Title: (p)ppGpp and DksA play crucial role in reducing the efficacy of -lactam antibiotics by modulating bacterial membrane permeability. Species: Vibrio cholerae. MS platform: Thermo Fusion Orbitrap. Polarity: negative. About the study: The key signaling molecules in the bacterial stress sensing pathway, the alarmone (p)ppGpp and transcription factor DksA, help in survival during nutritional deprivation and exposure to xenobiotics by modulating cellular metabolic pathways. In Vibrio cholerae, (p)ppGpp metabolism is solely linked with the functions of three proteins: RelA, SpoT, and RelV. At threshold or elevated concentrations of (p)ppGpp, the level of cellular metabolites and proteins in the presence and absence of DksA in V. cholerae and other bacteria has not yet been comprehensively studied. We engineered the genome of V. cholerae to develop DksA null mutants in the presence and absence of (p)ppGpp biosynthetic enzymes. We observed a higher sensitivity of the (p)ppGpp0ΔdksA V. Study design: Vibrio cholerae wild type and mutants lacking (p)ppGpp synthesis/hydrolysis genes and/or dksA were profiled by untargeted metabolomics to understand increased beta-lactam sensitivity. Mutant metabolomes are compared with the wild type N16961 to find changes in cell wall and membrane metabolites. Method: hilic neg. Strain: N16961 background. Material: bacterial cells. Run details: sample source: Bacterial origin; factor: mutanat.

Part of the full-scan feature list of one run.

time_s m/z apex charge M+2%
179 324.1334 4.1e4 - -
179 355.0885 3.8e4 - -
179 261.1246 3.7e4 - -
179 161.0454 3.4e4 - -
179 332.1829 3.3e4 - -
179 485.2731 2.8e4 - -
179 444.2467 2.7e4 - -
179 144.0301 2.2e4 - -
179 166.0509 1.3e4 - -
179 234.9992 1.3e4 - -
179 400.8356 1.1e4 - -
179 308.1385 1.1e4 - -
179 397.2460 1.0e4 - -
179 247.0396 7.1e3 - -
179 191.0561 6.8e3 - -
180 250.9732 6.0e4 - -
180 187.1088 5.8e4 - -
180 318.1672 5.6e4 - -
180 171.0298 4.9e4 - -
180 132.0301 4.6e4 - -
180 113.0242 4.1e4 - -
180 359.1939 4.0e4 - -
180 329.1833 4.0e4 - -
180 327.0947 3.7e4 - -
180 154.9655 3.0e4 - -
180 315.1677 2.7e4 - -
180 328.1880 2.4e4 - -
180 171.0662 2.4e4 - -
180 292.1304 2.1e4 - -
180 163.0611 2.1e4 - -
180 85.0293 2.0e4 - -
180 199.0379 2.0e4 - -
180 252.9703 2.0e4 - -
180 458.2623 2.0e4 - -
180 159.0298 1.7e4 - -
180 314.1724 1.7e4 - -
180 430.2310 1.5e4 - -
180 189.0404 1.5e4 - -
180 156.0665 1.4e4 - -
180 414.2362 1.3e4 - -
180 179.0560 1.1e4 - -
180 173.0455 1.1e4 - -
180 192.0513 1.1e4 - -
180 255.0889 8.7e3 - -
180 158.9117 7.6e3 - -
180 210.0701 5.7e3 - -
182 227.1402 6.0e4 1 -
182 359.1251 5.8e4 1 -
182 192.0336 5.4e4 - -
182 304.1516 4.8e4 - -
182 358.9984 4.0e4 - -
182 298.1774 3.7e4 - -
182 232.0827 3.1e4 - -
182 345.1781 2.8e4 - -
182 453.1267 2.7e4 - -
182 151.0260 2.7e4 - -
182 294.1228 2.5e4 - -
182 103.0035 2.4e4 - -
182 203.1037 2.1e4 - -
182 199.9694 1.6e4 - -
182 400.2204 1.4e4 - -
182 178.9519 1.2e4 - -
182 324.9058 1.1e4 - -
182 177.0920 1.0e4 - -
182 221.0456 9.6e3 - -
182 457.2671 8.4e3 - -
182 207.0510 8.1e3 - -
182 421.1100 7.8e3 - -
184 392.1830 5.5e4 1 -
184 311.1688 5.3e4 - -
184 247.1705 4.0e4 - -
184 301.1519 3.1e4 - -
184 319.0453 2.8e4 - -
184 98.9667 2.7e4 - -
184 332.1618 2.4e4 - -
184 406.1987 2.1e4 - -
184 277.9921 1.9e4 - -
184 243.0277 1.7e4 - -
184 135.0450 1.4e4 - -
184 332.0787 1.2e4 - -
184 165.0406 1.1e4 - -
184 158.0458 1.0e4 - -
184 285.7834 8.6e3 - -
184 372.2142 8.6e3 - -
184 96.0089 7.6e3 - -
184 361.7134 7.4e3 - -
184 471.2825 6.6e3 - -
184 348.9254 6.2e3 - -
184 254.9683 6.1e3 - -
184 108.0214 5.8e3 - -
184 95.0249 5.5e3 - -
184 124.0402 5.0e3 - -
186 358.1986 4.5e4 - -
186 135.9208 4.2e4 - -
186 241.2174 3.0e4 1 -
186 411.1079 2.9e4 1 42
186 141.9237 2.5e4 - -
186 205.1598 2.3e4 - -
186 269.2488 1.8e4 - -
186 323.0887 1.8e4 - -
